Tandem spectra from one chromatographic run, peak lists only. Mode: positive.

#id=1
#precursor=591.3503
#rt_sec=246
m/z|abundance
91.0506|82
105.0213|42
196.8685|44
261.1095|38
278.1416|148
278.1902|1000
279.1970|120
319.1136|35
394.9717|36
464.0966|36

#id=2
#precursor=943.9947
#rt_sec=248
m/z|abundance
226.1036|96
345.1108|72
386.7549|59
416.9131|83
546.8167|62
548.5657|59
697.0602|82
707.8068|63
808.9276|66
943.9839|1000

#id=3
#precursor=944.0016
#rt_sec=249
m/z|abundance
186.1279|85
251.1355|136
275.0695|75
323.2233|83
522.9111|71
538.1464|110
602.7239|89
651.0394|71
678.7415|79
944.0011|1000

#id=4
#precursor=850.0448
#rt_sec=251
m/z|abundance
299.9330|98
470.1947|79
580.7894|83
675.9746|142
807.8625|98
807.9146|192
808.0077|1000
808.9873|151
809.0273|103
850.0509|512

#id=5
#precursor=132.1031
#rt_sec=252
m/z|abundance
86.0941|456
88.0386|126
121.9735|119
132.1040|1000

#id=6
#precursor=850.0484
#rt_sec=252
m/z|abundance
225.9427|85
229.9635|97
245.9250|79
411.9412|87
675.9709|242
676.9785|71
807.9271|119
807.9980|1000
808.8285|70
850.0562|332

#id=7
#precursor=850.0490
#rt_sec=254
m/z|abundance
245.9429|92
267.9521|102
352.8921|103
379.0271|102
655.9589|99
675.9736|166
808.0013|1000
809.0016|204
810.0017|93
850.0488|339

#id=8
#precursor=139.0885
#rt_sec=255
m/z|abundance
109.0812|89
110.0782|81
121.0601|100
139.0849|1000

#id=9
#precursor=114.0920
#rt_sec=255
m/z|abundance
113.9678|1000
114.0518|229
114.0942|268

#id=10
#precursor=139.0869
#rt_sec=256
m/z|abundance
109.0784|1000
120.0471|626
121.0773|894

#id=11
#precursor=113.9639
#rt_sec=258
m/z|abundance
113.9549|165
114.0900|1000

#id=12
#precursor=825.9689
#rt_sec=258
m/z|abundance
236.9393|825
254.9738|775
386.9662|600
432.6993|775
442.9557|1000
581.9587|613
624.0879|813
634.3180|625
693.9357|875
693.9937|700

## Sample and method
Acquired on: maXis
Study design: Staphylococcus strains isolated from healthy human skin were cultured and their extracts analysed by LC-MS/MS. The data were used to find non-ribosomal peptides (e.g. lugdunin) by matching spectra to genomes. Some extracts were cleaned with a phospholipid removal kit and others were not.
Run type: blank
Title: Staphylococcus healthy skin isolates
